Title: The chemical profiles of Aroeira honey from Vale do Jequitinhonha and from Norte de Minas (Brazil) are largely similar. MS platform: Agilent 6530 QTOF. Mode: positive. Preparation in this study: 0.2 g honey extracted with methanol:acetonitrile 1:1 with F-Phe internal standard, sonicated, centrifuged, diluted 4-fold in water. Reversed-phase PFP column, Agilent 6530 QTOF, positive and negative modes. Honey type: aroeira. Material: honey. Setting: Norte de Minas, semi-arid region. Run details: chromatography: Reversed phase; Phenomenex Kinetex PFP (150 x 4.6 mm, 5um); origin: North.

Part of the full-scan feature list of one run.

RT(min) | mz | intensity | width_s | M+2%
3.44 | 186.113 | 3.0e3 | 9 | -
3.44 | 138.057 | 1.7e3 | 7 | -
3.44 | 122.966 | 1.3e3 | 7 | -
3.44 | 305.082 | 1.1e3 | 6 | -
3.45 | 102.128 | 1.3e3 | 6 | -
3.45 | 233.065 | 1.1e3 | 16 | -
3.46 | 265.025 | 2.5e3 | 15 | -
3.46 | 176.967 | 1.2e3 | 17 | -
3.47 | 332.986 | 2.7e3 | 18 | -
3.47 | 133.052 | 1.4e3 | 9 | -
3.47 | 207.030 | 1.3e3 | 6 | -
3.48 | 145.007 | 1.9e3 | 6 | -
3.48 | 221.020 | 1.7e3 | 10 | -
3.48 | 312.232 | 1.3e3 | 22 | -
3.48 | 176.082 | 1.2e3 | 4 | -
3.48 | 261.131 | 1.2e3 | 17 | -
3.48 | 335.097 | 1.2e3 | 17 | -
3.48 | 128.986 | 1.1e3 | 13 | -
3.48 | 254.998 | 1.1e3 | 5 | -
3.48 | 235.012 | 2.5e3 | 29 | -
3.48 | 311.141 | 1.8e3 | 6 | -
3.48 | 111.044 | 1.5e3 | 4 | -
3.48 | 182.967 | 1.2e3 | 10 | -
3.49 | 138.963 | 1.6e3 | 8 | -
3.49 | 112.994 | 1.4e3 | 7 | -
3.49 | 112.956 | 1.2e3 | 16 | -
3.50 | 152.983 | 1.6e3 | 7 | -
3.50 | 100.958 | 1.1e3 | 12 | -
3.51 | 100.956 | 1.1e3 | 5 | -
3.52 | 382.092 | 1.3e3 | 2 | -
3.52 | 203.102 | 1.2e3 | 5 | -
3.53 | 136.061 | 2.0e3 | 13 | -
3.53 | 241.943 | 2.0e3 | 7 | -
3.53 | 298.117 | 1.7e3 | 11 | -
3.53 | 112.999 | 1.2e3 | 5 | -
3.53 | 140.959 | 1.8e3 | 8 | -
3.54 | 236.147 | 1.5e3 | 6 | -
3.55 | 121.029 | 2.3e3 | 34 | -
3.55 | 245.067 | 1.8e3 | 10 | -
3.55 | 441.299 | 1.5e3 | 14 | -
3.55 | 102.945 | 1.2e3 | 18 | -
3.55 | 122.965 | 1.2e3 | 4 | -
3.55 | 279.160 | 1.2e3 | 7 | -
3.56 | 244.942 | 1.9e3 | 51 | -
3.57 | 140.955 | 1.6e3 | 3 | -
3.57 | 315.160 | 1.4e3 | 6 | -
3.57 | 137.964 | 1.2e3 | 19 | -
3.58 | 219.018 | 1.5e3 | 15 | -
3.58 | 114.064 | 1.5e3 | 4 | -
3.58 | 497.060 | 1.4e3 | 13 | -
3.58 | 159.021 | 1.3e3 | 5 | -
3.59 | 382.091 | 1.5e3 | 9 | -
3.59 | 142.948 | 1.4e3 | 19 | -
3.59 | 167.035 | 1.2e3 | 4 | -
3.59 | 223.065 | 1.1e3 | 9 | -
3.59 | 110.011 | 1.1e3 | 13 | -
3.59 | 203.106 | 1.1e3 | 5 | -
3.60 | 114.063 | 1.9e3 | 21 | -
3.60 | 361.113 | 1.4e3 | 14 | -
3.60 | 311.139 | 1.3e3 | 7 | -
3.61 | 144.066 | 2.0e3 | 6 | -
3.61 | 144.982 | 1.2e3 | 29 | -
3.61 | 169.008 | 1.2e3 | 15 | -
3.61 | 113.023 | 1.1e3 | 13 | -
3.62 | 254.997 | 1.3e3 | 8 | -
3.63 | 187.020 | 1.2e3 | 9 | -
3.64 | 234.987 | 1.2e3 | 3 | -
3.64 | 161.060 | 1.3e3 | 20 | -
3.65 | 196.953 | 1.4e3 | 39 | -
3.66 | 409.112 | 3.1e3 | 11 | -
3.66 | 146.085 | 1.2e3 | 3 | -
3.66 | 158.115 | 1.2e3 | 4 | -
3.67 | 414.271 | 1.9e3 | 20 | -
3.68 | 130.051 | 2.9e3 | 8 | -
3.68 | 238.073 | 2.0e3 | 8 | -
3.68 | 112.995 | 1.1e3 | 10 | -
3.69 | 221.020 | 1.2e3 | 5 | -
3.69 | 199.036 | 1.1e3 | 8 | -
3.70 | 137.046 | 3.3e3 | 7 | -
3.70 | 212.925 | 1.6e3 | 12 | -
3.70 | 159.026 | 1.4e3 | 12 | -
3.70 | 238.071 | 1.7e3 | 7 | -
3.70 | 274.091 | 1.3e3 | 11 | -
3.70 | 109.102 | 1.2e3 | 23 | -
3.70 | 188.091 | 1.1e3 | 5 | -
3.71 | 247.078 | 1.7e3 | 4 | -
3.71 | 324.155 | 1.5e3 | 10 | -
3.71 | 256.084 | 1.5e3 | 7 | -
3.72 | 275.075 | 2.1e3 | 10 | -
3.72 | 348.962 | 1.4e3 | 25 | -
3.72 | 331.099 | 1.3e3 | 20 | -
3.74 | 109.944 | 2.2e3 | 4 | -
3.74 | 345.060 | 2.0e3 | 14 | -
3.74 | 244.942 | 1.9e3 | 49 | -
3.74 | 226.071 | 1.5e3 | 3 | -
3.75 | 332.988 | 2.2e3 | 15 | -
3.75 | 134.893 | 2.1e3 | 8 | -
3.75 | 217.112 | 1.2e3 | 13 | -
3.75 | 158.118 | 2.1e3 | 8 | -
3.75 | 240.121 | 1.7e3 | 6 | -
